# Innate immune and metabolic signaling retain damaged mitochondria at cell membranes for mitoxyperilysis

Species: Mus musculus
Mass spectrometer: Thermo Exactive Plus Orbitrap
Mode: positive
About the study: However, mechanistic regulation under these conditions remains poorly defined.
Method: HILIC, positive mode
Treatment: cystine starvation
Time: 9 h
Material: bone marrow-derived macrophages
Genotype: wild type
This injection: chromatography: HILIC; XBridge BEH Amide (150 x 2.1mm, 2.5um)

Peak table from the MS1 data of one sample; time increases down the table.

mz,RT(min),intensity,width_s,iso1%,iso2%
342.0290,18.05,3.1e6,9,-,-
588.0379,18.05,2.9e6,9,-,-
506.0354,18.05,2.4e6,9,-,-
883.9764,18.05,2.2e6,31,20,-
304.1598,18.05,1.8e6,16,12,-
386.1626,18.05,1.7e6,16,17,-
556.4676,18.05,1.7e6,61,48,-
282.1780,18.05,1.7e6,16,20,-
752.0417,18.05,1.6e6,9,-,-
720.4728,18.05,1.4e6,31,-,-
468.1658,18.05,1.2e6,16,-,-
884.4776,18.05,9.2e5,52,-,-
632.1708,18.05,9.0e5,16,23,-
824.5262,18.05,8.0e5,16,53,-
796.1762,18.05,3.6e5,13,-,-
515.9271,18.05,3.2e5,18,-,-
679.4291,18.05,2.8e5,16,-,-
287.0718,18.05,2.7e5,9,-,-
329.9385,18.05,2.6e5,20,-,-
680.4731,18.05,2.5e5,13,-,-
836.0076,18.05,2.4e5,40,-,-
91.6218,18.09,9.6e5,22,-,-
843.4757,18.09,8.4e5,58,-,-
268.8810,18.09,7.5e5,43,-,-
834.0463,18.09,7.0e5,9,-,-
714.1731,18.09,6.8e5,16,-,-
748.9488,18.09,2.5e5,13,-,-
587.0386,18.12,1.4e6,13,-,-
505.0362,18.12,9.0e5,20,-,-
259.0270,18.12,8.2e5,16,-,-
160.1330,18.12,6.0e5,9,-,-
751.0421,18.12,3.5e5,16,-,-
830.9502,18.12,3.4e5,13,-,-
253.9737,18.12,2.6e5,49,-,-
177.0244,18.16,2.6e6,18,-,-
341.0296,18.16,1.5e6,20,-,-
423.0328,18.16,7.0e5,18,-,-
669.0417,18.16,4.3e5,18,-,-
773.0482,18.16,4.2e5,11,-,-
681.0971,18.16,3.1e5,9,-,-
412.0667,18.20,8.4e5,9,-,-
220.0664,18.20,4.8e5,11,-,-
155.0425,18.20,4.1e5,16,-,-
626.4842,18.20,3.7e5,16,-,-
596.4740,18.20,2.9e5,11,-,-
762.5174,18.20,2.8e5,20,-,-
384.0717,18.20,2.7e5,9,-,-
198.0846,18.20,2.7e5,7,-,-
721.5162,18.20,2.5e5,31,-,-
248.0611,18.24,1.5e6,9,-,-
330.0639,18.24,8.4e5,9,-,-
576.0723,18.24,7.4e5,14,-,-
226.0794,18.24,7.3e5,14,-,-
761.9745,18.24,5.9e5,45,-,-
306.1583,18.24,4.5e5,11,-,-
269.0421,18.24,3.7e5,54,-,-
790.4910,18.24,2.9e5,20,-,-
90.6390,18.24,2.8e5,70,-,-
677.9899,18.27,3.9e5,9,-,-
375.2047,18.27,3.4e5,16,-,-
397.1870,18.27,2.7e5,11,-,-
665.1773,18.27,2.6e5,11,-,-
747.1796,18.27,2.5e5,11,-,-
667.9744,18.31,3.4e6,11,47,-
574.9343,18.31,3.3e6,9,-,-
749.9754,18.31,2.8e6,9,17,-
708.9749,18.31,2.7e6,11,44,-
738.9393,18.31,2.5e6,9,-,-
544.9711,18.31,2.4e6,9,-,-
820.9420,18.31,2.3e6,9,15,-
142.9384,18.31,2.2e6,9,-,-
790.9774,18.31,2.0e6,9,51,-
831.9789,18.31,1.9e6,9,-,-
627.4742,18.31,1.3e6,9,-,-
872.9795,18.31,1.3e6,9,29,-
633.0059,18.31,1.2e6,11,-,-
586.4735,18.31,1.2e6,13,36,-
611.0241,18.31,1.1e6,11,-,-
654.9881,18.31,8.9e5,13,-,-
736.9905,18.31,8.3e5,11,-,-
750.4771,18.31,7.8e5,9,62,-
832.4805,18.31,6.5e5,9,-,-
166.9160,18.31,6.4e5,9,-,-
465.0434,18.31,6.3e5,9,-,-
636.9891,18.31,5.8e5,11,-,-
708.9329,18.31,5.7e5,9,-,-
667.9338,18.31,5.5e5,16,-,-
800.9947,18.31,4.1e5,7,-,-
790.9365,18.31,3.8e5,9,-,-
501.1721,18.31,3.8e5,11,-,-
338.1812,18.31,3.8e5,11,-,-
841.9954,18.31,3.7e5,9,-,-
872.9382,18.31,3.7e5,11,-,-
656.9362,18.35,3.4e6,9,-,-
123.0551,18.35,2.2e6,11,-,-
708.0777,18.35,1.0e6,9,-,-
279.0553,18.35,8.7e5,13,-,-
301.0374,18.35,8.7e5,11,-,-
818.9931,18.35,7.4e5,11,-,-
383.0402,18.35,6.9e5,13,-,-
545.4728,18.35,6.3e5,9,-,-
257.0736,18.35,5.6e5,11,-,-
547.0470,18.35,5.4e5,11,-,-
585.9311,18.35,4.6e5,13,-,-
629.0488,18.35,3.8e5,11,-,-
268.9521,18.35,3.7e5,58,-,-
711.0504,18.35,2.6e5,11,-,-
104.9808,18.35,2.2e5,52,-,-
225.0341,18.39,3.4e6,9,-,-
430.0101,18.39,1.5e6,11,11,-
274.1866,18.39,1.5e6,11,-,-
408.0281,18.39,1.4e6,13,-,-
318.1502,18.39,1.3e6,11,-,-
386.0460,18.39,1.3e6,13,-,-
400.1531,18.39,9.7e5,11,-,-
615.9973,18.39,9.5e5,13,-,-
512.0134,18.39,9.2e5,11,-,-
296.1683,18.39,9.2e5,11,-,-
482.1567,18.39,8.3e5,11,-,-
606.5035,18.39,7.4e5,13,-,-
533.9956,18.39,7.4e5,13,-,-
647.5041,18.39,7.2e5,11,-,-
697.9995,18.39,6.8e5,13,-,-
780.0015,18.39,6.1e5,11,-,-
646.1611,18.39,6.0e5,9,-,-
729.5072,18.39,5.6e5,9,-,-
285.0550,18.39,5.6e5,9,-,-
364.0640,18.39,5.3e5,16,-,-
565.5022,18.39,4.6e5,13,-,-
564.1591,18.39,3.9e5,16,-,-
433.3300,18.39,3.1e5,18,-,-
594.0161,18.39,2.9e5,9,-,-
185.1811,18.39,2.6e5,31,-,-
688.5052,18.42,6.8e5,13,51,-
263.0610,18.42,4.7e5,9,-,-
599.0890,18.42,4.1e5,7,-,-
271.0769,18.42,3.8e5,11,-,-
451.9922,18.42,3.5e5,9,-,-
770.5079,18.42,3.4e5,11,-,-
353.0798,18.42,3.2e5,16,-,-
289.0376,18.42,2.6e5,9,-,-
74.0963,18.46,1.1e6,47,-,-
136.0480,18.46,5.7e5,11,-,-
627.9788,18.46,5.7e5,16,-,-
259.9777,18.46,5.3e5,9,-,-
463.9759,18.46,5.0e5,9,-,-
612.4947,18.46,3.9e5,9,-,-
708.4874,18.46,3.2e5,31,-,-
435.0828,18.46,2.9e5,9,-,-
84.1234,18.46,2.7e5,61,-,-
185.0484,18.46,2.2e5,18,-,-
600.0174,18.50,7.1e5,50,-,-
800.9789,18.50,3.0e5,16,-,-
90.6390,18.50,2.9e5,22,-,-
731.9926,18.50,2.8e5,13,-,-
649.9909,18.50,2.8e5,16,-,-
871.9495,18.50,2.2e5,16,-,-
60.0445,18.53,1.2e6,54,-,-
91.6220,18.53,1.1e6,38,-,-
455.2282,18.53,4.1e5,13,-,-
369.0246,18.53,3.8e5,11,-,-
507.2204,18.53,3.1e5,13,-,-
529.0225,18.53,3.0e5,20,-,-
754.0048,18.53,2.3e5,36,-,-
795.0068,18.53,2.3e5,11,-,-
584.9820,18.57,1.5e6,38,43,-
682.0183,18.57,5.9e5,70,-,-
677.9743,18.57,5.9e5,61,62,-
759.9769,18.57,4.1e5,38,-,-
749.4881,18.57,3.7e5,27,-,-
544.4828,18.57,3.3e5,27,-,-
86.0962,18.57,3.1e5,11,-,-
831.4929,18.57,3.1e5,27,-,-
287.0217,18.57,2.3e5,13,-,-
326.9817,18.57,2.3e5,16,-,-
595.9732,18.61,1.1e6,38,-,-
625.9827,18.61,7.6e5,63,-,-
157.0129,18.61,3.0e5,29,-,-
655.9702,18.61,2.3e5,22,-,-
636.9736,18.65,7.1e5,38,-,-
656.9473,18.65,5.7e5,61,-,-
328.9530,18.65,3.5e5,16,-,-
872.9938,18.65,3.3e5,13,-,-
730.0074,18.65,3.2e5,7,-,-
530.9809,18.65,3.0e5,32,-,-
304.9999,18.65,2.9e5,13,-,-
597.5109,18.65,2.7e5,18,-,-
353.0044,18.68,2.4e6,187,-,-
346.0399,18.68,1.2e6,11,-,-
234.0455,18.68,8.6e5,9,-,-
398.0510,18.68,8.3e5,9,-,-
368.0217,18.68,6.2e5,9,-,-
562.0567,18.68,5.6e5,9,-,-
644.0597,18.68,5.4e5,7,-,-
677.0162,18.68,5.0e5,7,51,-
718.9753,18.68,4.4e5,34,-,-
554.9709,18.68,4.1e5,29,-,-
104.9640,18.68,4.1e5,38,-,-
771.0076,18.68,3.5e5,11,-,-
690.9907,18.68,3.2e5,22,-,-
648.0041,18.68,3.2e5,14,-,-
454.1501,18.72,1.9e6,11,17,-
679.9312,18.72,6.7e5,54,32,-
316.0479,18.72,4.8e5,9,-,-
782.1600,18.72,4.0e5,11,-,-
790.4908,18.72,3.2e5,25,-,-
412.1054,18.72,3.1e5,25,-,-
186.9277,18.72,3.1e5,65,-,-
84.1234,18.72,2.8e5,16,-,-
748.0019,18.72,2.5e5,22,-,-
76.4788,18.72,2.3e5,61,-,-
246.1804,18.76,2.1e6,13,11,-
290.1440,18.76,1.8e6,13,5,-
372.1470,18.76,1.8e6,11,16,-
268.1624,18.76,1.3e6,13,-,-
618.1550,18.76,1.2e6,13,-,-
536.1536,18.76,9.8e5,13,-,-
700.1576,18.76,9.7e5,11,21,-
91.6222,18.76,7.9e5,34,-,-
329.0320,18.76,4.1e5,7,-,-
101.0960,18.80,2.2e6,68,-,-
543.9814,18.80,1.1e6,45,-,-
666.9851,18.80,9.2e5,47,-,-
268.8825,18.80,7.9e5,41,-,-
526.9872,18.80,4.1e5,34,-,-
608.9899,18.80,4.0e5,36,-,-
310.0864,18.80,2.9e5,9,-,-
502.9792,18.80,2.6e5,27,-,-
307.0503,18.80,2.6e5,9,-,-
364.0457,18.80,2.4e5,20,-,-
784.9742,18.83,4.6e5,50,-,-
165.1393,18.83,2.4e5,18,-,-
637.4757,18.87,3.9e5,18,-,-
872.4929,18.87,3.6e5,38,-,-
84.1234,18.87,2.8e5,16,-,-
491.9656,18.87,2.2e5,18,-,-
551.1304,18.91,8.6e5,14,-,-
633.1321,18.91,8.4e5,16,-,-
365.1420,18.91,5.6e5,14,-,-
715.1341,18.91,4.3e5,11,-,-
801.9309,18.91,2.9e5,14,-,-
797.1371,18.91,2.8e5,9,-,-
819.9757,18.91,2.3e5,18,-,-
469.1271,18.95,1.5e6,11,16,-
336.9849,18.95,8.4e5,68,-,-
387.1237,18.95,7.1e5,14,-,-
104.9638,18.95,4.6e5,27,-,-
343.1600,18.95,4.2e5,14,-,-
255.9855,18.95,3.0e5,50,-,-
448.9776,18.95,2.9e5,43,-,-
649.9913,18.95,2.6e5,36,-,-
447.0191,18.95,2.4e5,20,-,-
106.9964,18.99,1.1e6,212,-,-
702.9718,18.99,4.7e5,52,-,-
667.4868,18.99,3.1e5,9,57,-
269.0440,18.99,3.0e5,57,-,-
164.0291,18.99,2.8e5,61,-,-
515.9269,18.99,2.3e5,45,-,-
104.1069,19.02,1.3e6,18,-,-
269.1144,19.02,8.6e5,68,-,-
567.9881,19.02,4.7e5,63,-,-
646.9856,19.02,4.5e5,9,-,-
283.0135,19.02,4.1e5,86,-,-
668.9677,19.02,3.6e5,9,-,-
187.0624,19.02,3.3e5,79,-,-
760.4777,19.02,2.7e5,14,-,-
575.9471,19.02,2.6e5,68,-,-
268.9526,19.02,2.4e5,41,-,-
354.0078,19.02,2.4e5,41,-,-
583.9972,19.02,2.3e5,25,-,-
393.2962,19.02,2.2e5,14,-,-
286.0891,19.06,3.8e5,16,-,-
599.1011,19.06,3.4e5,14,-,-
763.1049,19.06,3.2e5,11,-,-
638.9713,19.06,2.9e5,20,-,-
366.9743,19.06,2.3e5,43,-,-
330.1025,19.06,2.3e5,18,-,-
188.9993,19.10,1.8e6,201,-,-
353.0920,19.10,7.7e5,16,-,-
268.8803,19.10,6.9e5,20,-,-
517.0983,19.10,4.8e5,14,-,-
271.9721,19.10,3.5e5,54,-,-
204.0863,19.10,3.4e5,9,-,-
276.1658,19.14,1.1e6,14,-,-
435.0952,19.14,5.8e5,16,-,-
309.1283,19.14,5.6e5,18,-,-
484.1359,19.14,5.0e5,11,-,-
320.1295,19.14,3.6e5,16,-,-
566.1381,19.14,2.9e5,11,-,-
202.9690,19.14,2.6e5,83,-,-
331.1102,19.18,1.3e6,20,16,-
842.9752,19.18,6.4e5,18,-,-
402.1325,19.18,6.2e5,14,-,-
298.1477,19.18,5.8e5,18,-,-
251.0316,19.18,5.5e5,54,-,-
620.9695,19.18,5.0e5,59,-,-
246.1803,19.18,3.7e5,11,-,-
457.0771,19.18,2.5e5,14,-,-
284.9714,19.21,7.8e5,86,-,-
866.9770,19.21,2.3e5,36,-,-
743.0835,19.25,5.8e5,9,141,-
750.4098,19.25,5.7e5,9,98,-
214.0213,19.25,2.2e5,34,-,-
374.9616,19.29,7.9e5,52,-,-
538.9684,19.29,7.5e5,50,-,-
456.9648,19.29,6.5e5,52,-,-
303.9899,19.29,6.0e5,29,-,-
650.1857,19.29,5.2e5,11,-,-
546.2025,19.29,4.3e5,16,-,-
227.1135,19.29,4.2e5,13,-,-
467.9961,19.29,3.9e5,27,-,-
353.0799,19.29,3.7e5,7,-,-
271.0768,19.29,3.6e5,9,-,-
249.0950,19.29,3.4e5,9,-,-
801.9323,19.29,2.9e5,7,-,-
636.9732,19.29,2.7e5,9,-,-
236.0030,19.29,2.6e5,20,-,-
388.8729,19.29,2.5e5,34,-,-
306.8699,19.29,2.3e5,48,-,-
699.9878,19.32,1.5e6,23,17,-
781.9902,19.32,1.2e6,23,19,-
607.4977,19.32,5.5e5,18,-,-
385.9928,19.32,4.7e5,29,-,-
104.9640,19.32,4.5e5,20,-,-
730.5011,19.32,3.4e5,30,-,-
370.0513,19.32,3.3e5,72,-,-
525.4956,19.32,2.7e5,20,-,-
689.4575,19.32,2.7e5,18,-,-
771.5018,19.32,2.7e5,18,55,-
351.9203,19.32,2.7e5,29,-,-
607.4561,19.32,2.6e5,20,-,-
470.8759,19.32,2.2e5,29,-,-
535.9839,19.36,2.5e6,23,12,-
617.9853,19.36,1.9e6,23,12,-
120.9660,19.36,1.8e6,13,-,-
292.9587,19.36,1.5e6,75,-,-
221.9874,19.36,1.0e6,36,-,-
566.4961,19.36,4.8e5,20,-,-
689.4992,19.36,3.6e5,20,-,-
186.9287,19.36,2.9e5,43,-,-
549.9998,19.36,2.7e5,27,-,-
62.9818,19.36,2.3e5,83,-,-
289.1611,19.40,1.4e6,11,-,-
270.1416,19.40,1.3e6,14,-,-
374.1263,19.40,1.0e6,14,-,-
292.1234,19.40,8.4e5,14,-,-
415.1278,19.40,6.7e5,9,-,-
456.1294,19.40,6.5e5,14,-,-
863.9929,19.40,6.0e5,23,18,-
311.1429,19.40,5.5e5,14,-,-
333.1247,19.40,5.2e5,11,-,-
538.1331,19.40,5.0e5,14,-,-
648.4985,19.40,4.4e5,20,-,-
284.8881,19.40,3.9e5,53,-,-
620.1345,19.40,3.6e5,14,-,-
497.1311,19.40,2.8e5,9,-,-
702.1374,19.40,2.7e5,11,-,-
648.4567,19.40,2.4e5,18,-,-
344.2138,19.40,2.4e5,126,-,-
595.9208,19.40,2.3e5,25,-,-
248.1598,19.44,2.0e6,14,14,-
98.5119,19.44,4.9e5,16,-,-
720.6987,19.44,3.2e5,11,-,-
164.9952,19.44,3.1e5,62,-,-
156.0418,19.44,2.9e5,46,-,-
409.9330,19.44,2.4e5,32,-,-
166.9340,19.44,2.2e5,34,-,-
142.0262,19.48,2.6e6,16,-,-
606.9649,19.48,9.2e5,18,-,-
200.0056,19.48,6.9e5,39,-,-
688.9664,19.48,5.7e5,16,23,-
178.0238,19.48,3.9e5,32,-,-
852.9718,19.48,2.2e5,14,-,-
442.9589,19.51,2.3e6,16,11,-
196.9505,19.51,1.8e6,20,-,-
524.9623,19.51,1.6e6,18,23,-
226.9874,19.51,1.1e6,62,-,-
167.9795,19.51,6.1e5,39,-,-
770.9686,19.51,5.0e5,16,-,-
276.9577,19.51,4.9e5,16,-,-
277.9559,19.51,4.5e5,20,-,-
431.9149,19.51,3.9e5,20,-,-
359.9590,19.51,3.7e5,25,-,-
513.9183,19.51,2.7e5,34,-,-
349.9118,19.51,2.5e5,37,-,-
256.8877,19.51,2.4e5,14,-,-
282.9486,19.51,2.3e5,16,-,-
268.9494,19.51,2.3e5,29,-,-
265.9299,19.51,2.3e5,14,-,-
237.9768,19.51,2.2e5,58,-,-
124.9374,19.55,2.2e6,50,-,-
120.9660,19.55,2.0e6,49,-,-
305.9482,19.55,7.3e5,44,-,-
327.9300,19.55,5.9e5,39,-,-
358.9605,19.55,3.4e5,18,-,-
299.9299,19.55,3.0e5,20,-,-
370.9721,19.55,3.0e5,34,-,-
348.9903,19.55,2.9e5,30,-,-
262.9060,19.55,2.5e5,65,-,-
260.1713,19.55,2.4e5,16,-,-
